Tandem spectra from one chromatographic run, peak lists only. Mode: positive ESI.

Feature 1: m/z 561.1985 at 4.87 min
msms = [(197.009,30),(215.019,76),(261.107,21),(277.070,15),(295.082,62),(313.093,70),(314.097,20),(323.077,100),(324.085,19),(341.089,94)]

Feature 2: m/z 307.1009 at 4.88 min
msms = [(105.029,59),(117.035,13),(147.007,14),(163.072,14),(199.042,100),(200.046,24),(201.035,11),(215.021,13),(221.065,12),(239.073,24)]

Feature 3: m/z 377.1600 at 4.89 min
msms = [(105.029,21),(145.065,22),(197.008,35),(197.080,31),(209.065,22),(215.020,45),(258.100,100),(277.069,38),(295.081,76),(313.092,37)]

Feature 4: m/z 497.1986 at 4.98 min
msms = [(175.108,6),(253.101,5),(259.095,33),(261.107,100),(262.111,9),(317.133,6),(318.133,5),(377.156,17),(437.174,16),(497.204,11)]

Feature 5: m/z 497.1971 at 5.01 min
msms = [(131.082,14),(175.112,9),(259.091,14),(261.107,100),(262.114,11),(337.108,10),(377.153,21),(437.179,15),(495.289,10),(497.200,26)]

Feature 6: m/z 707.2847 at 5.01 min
msms = [(123.077,9),(135.116,6),(137.094,5),(184.068,5),(239.127,5),(291.145,5),(337.105,10),(365.133,100),(366.137,11),(367.138,6)]

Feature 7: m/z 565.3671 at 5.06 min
msms = [(121.093,12),(249.145,17),(259.090,12),(293.173,11),(295.187,10),(337.099,44),(381.047,11),(563.348,100),(563.407,16),(565.370,82)]

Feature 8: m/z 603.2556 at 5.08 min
msms = [(259.091,23),(261.105,18),(365.133,100),(366.138,18)]

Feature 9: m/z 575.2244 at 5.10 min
msms = [(259.091,15),(261.106,39),(262.110,5),(337.102,100),(338.107,18),(365.134,21),(366.138,7)]

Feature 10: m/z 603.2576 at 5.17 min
msms = [(137.056,5),(261.105,31),(337.099,14),(365.135,100),(366.141,26),(367.135,9),(416.122,4)]

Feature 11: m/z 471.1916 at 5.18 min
msms = [(215.020,26),(227.056,31),(233.075,25),(245.065,64),(261.106,100),(263.077,43),(264.086,20),(301.090,33),(319.106,20),(471.194,33)]

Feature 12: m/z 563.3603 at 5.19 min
msms = [(107.089,12),(109.096,12),(233.076,17),(249.146,12),(251.158,12),(251.197,14),(267.154,12),(337.100,100),(338.105,12),(561.345,48)]

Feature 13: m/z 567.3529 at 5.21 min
msms = [(113.091,12),(139.104,15),(251.198,61),(252.125,17),(269.208,30),(327.042,11),(337.104,41),(338.110,13),(564.370,47),(565.372,100)]

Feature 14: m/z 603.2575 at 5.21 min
msms = [(207.137,5),(245.115,4),(261.107,22),(337.107,8),(365.133,100),(366.137,30),(367.141,6)]

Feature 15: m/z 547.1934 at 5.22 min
msms = [(233.077,11),(337.102,100),(338.109,24)]

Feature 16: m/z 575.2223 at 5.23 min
msms = [(233.076,6),(261.106,48),(262.109,4),(337.103,100),(338.107,26),(365.133,40),(366.139,8)]

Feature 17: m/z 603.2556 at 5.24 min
msms = [(261.108,28),(337.102,41),(344.129,4),(365.133,100),(366.137,12)]

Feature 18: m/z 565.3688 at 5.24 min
msms = [(207.132,5),(274.179,6),(285.057,8),(295.156,5),(337.100,26),(338.102,6),(380.246,5),(562.343,8),(563.369,100),(565.367,77)]

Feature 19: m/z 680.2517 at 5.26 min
msms = [(337.102,53),(338.105,7),(365.133,100),(366.137,27)]

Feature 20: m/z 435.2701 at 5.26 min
msms = [(96.084,6),(97.060,6),(105.029,11),(151.044,6),(191.113,6),(256.066,6),(272.020,7),(375.238,6),(433.256,14),(435.268,100)]

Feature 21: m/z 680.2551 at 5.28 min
msms = [(337.104,48),(338.108,7),(365.135,100),(366.138,26),(367.138,4)]

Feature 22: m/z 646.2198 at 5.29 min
msms = [(149.056,100),(150.061,13),(177.027,24),(315.119,23),(321.092,12),(332.103,98),(333.114,12),(334.097,24),(335.205,14),(337.100,64)]

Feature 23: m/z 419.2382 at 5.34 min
msms = [(105.030,4),(121.096,5),(139.073,4),(181.083,4),(211.119,6),(215.063,5),(317.096,4),(375.246,5),(417.233,6),(419.239,100)]

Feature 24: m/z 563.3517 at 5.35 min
msms = [(87.027,9),(175.106,8),(251.123,10),(337.102,34),(338.115,8),(447.261,8),(505.316,10),(544.286,10),(561.352,37),(563.352,100)]

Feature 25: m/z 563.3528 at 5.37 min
msms = [(109.060,14),(164.922,12),(187.108,17),(251.123,19),(337.101,100),(351.205,16),(413.206,13),(561.329,49),(561.357,39),(563.358,73)]

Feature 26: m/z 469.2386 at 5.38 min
msms = [(133.058,14),(211.097,13),(215.018,30),(230.131,13),(233.078,54),(261.107,100),(262.109,26),(275.162,15),(381.091,12),(399.250,14)]

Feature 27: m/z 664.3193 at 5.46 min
msms = [(149.059,18),(169.099,17),(227.135,43),(228.143,14),(287.160,13),(335.179,13),(337.068,13),(337.102,86),(338.103,26),(353.096,100)]

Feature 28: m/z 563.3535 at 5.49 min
msms = [(233.075,5),(337.101,7),(353.097,100),(354.103,17),(363.214,6),(561.341,6),(563.354,28)]

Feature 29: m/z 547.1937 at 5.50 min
msms = [(233.077,12),(337.101,100),(338.107,18),(339.111,5),(545.349,5)]

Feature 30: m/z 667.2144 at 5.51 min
msms = [(337.102,49),(338.106,11),(353.097,100),(354.101,21),(609.250,6)]

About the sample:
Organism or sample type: Homo sapiens
Instrument: maXis
Study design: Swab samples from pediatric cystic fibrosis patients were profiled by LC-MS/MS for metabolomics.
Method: maXis LC-MS/MS
Clinical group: pediatric cystic fibrosis
Study: Pediatric CF samples
MassIVE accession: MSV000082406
